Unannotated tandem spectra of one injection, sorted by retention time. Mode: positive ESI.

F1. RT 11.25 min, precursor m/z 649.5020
m/z|Intensität
209.1146|489
211.1304|518
337.1048|975
427.3415|828
439.3792|673
447.3062|715
449.3235|1733
450.3270|532
647.4859|8119
649.5010|9999

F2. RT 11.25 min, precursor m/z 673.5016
m/z|Intensität
319.2246|1516
320.2273|237
321.2403|244
355.2886|452
409.3279|242
445.2976|364
549.4078|345
585.4474|810
671.4909|443
673.5014|9999

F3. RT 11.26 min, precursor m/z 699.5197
m/z|Intensität
271.2287|333
293.2095|1592
294.2136|312
365.1014|929
419.2755|651
420.2855|373
611.4594|911
613.4794|360
697.4958|828
699.5157|9999

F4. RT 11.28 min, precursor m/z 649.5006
m/z|Intensität
265.1759|1106
293.2068|606
337.1061|1285
355.2807|557
391.2481|709
427.3412|400
449.3227|798
559.4374|547
647.4866|9999
649.4996|6855

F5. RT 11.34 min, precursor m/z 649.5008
m/z|Intensität
183.1740|338
211.1336|522
337.1059|704
355.2871|609
427.3478|408
439.3779|801
449.3218|1717
450.3259|500
647.4879|3147
649.5021|9999

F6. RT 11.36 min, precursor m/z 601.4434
m/z|Intensität
299.2251|691
321.2032|569
365.1092|1230
407.3231|736
429.2949|640
491.4023|762
492.4164|334
535.4370|465
599.4247|517
601.4454|9999

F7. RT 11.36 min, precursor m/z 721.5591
m/z|Intensität
319.2242|319
339.2492|1825
383.3170|343
407.3165|226
521.3851|525
550.4165|296
577.4417|1228
578.4500|268
719.5352|371
721.5596|9999

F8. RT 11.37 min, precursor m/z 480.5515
m/z|Intensität
254.2847|502
258.2809|479
480.5518|9999

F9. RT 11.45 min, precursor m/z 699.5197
m/z|Intensität
291.1933|994
317.2102|583
319.2266|379
365.1051|435
417.2661|487
535.4372|464
561.4496|1078
563.4276|359
611.4651|586
699.5168|9999

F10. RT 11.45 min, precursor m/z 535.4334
m/z|Intensität
185.0417|1266
203.0502|2055
283.2848|693
365.0573|1094
365.1067|9999
366.1146|1772
381.8024|893
426.7958|1236
532.3830|655
535.4349|945

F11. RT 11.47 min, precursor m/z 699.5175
m/z|Intensität
291.1924|1277
317.2110|1097
365.1075|1212
383.3166|401
443.2742|394
561.4528|825
563.4281|682
611.4630|1119
628.4628|436
699.5187|9999

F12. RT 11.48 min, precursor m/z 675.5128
m/z|Intensität
135.0023|1599
263.1619|784
291.1937|1034
337.1060|1352
365.1365|3525
366.1405|659
383.3162|860
587.4623|659
673.5045|9999
675.5180|8095

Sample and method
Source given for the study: food metagenome
MS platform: maXis
Study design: A survey of commercially available and homemade beverages (beer, wine, spirits, coffee, tea, milk, juices, soda, kombucha) profiled by untargeted LC-MS/MS for a global foodomics reference. Samples are different beverage types without designed replicates or interventions.
Method: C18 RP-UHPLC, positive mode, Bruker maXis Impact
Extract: ethanol extraction
Project: GFOP beverage
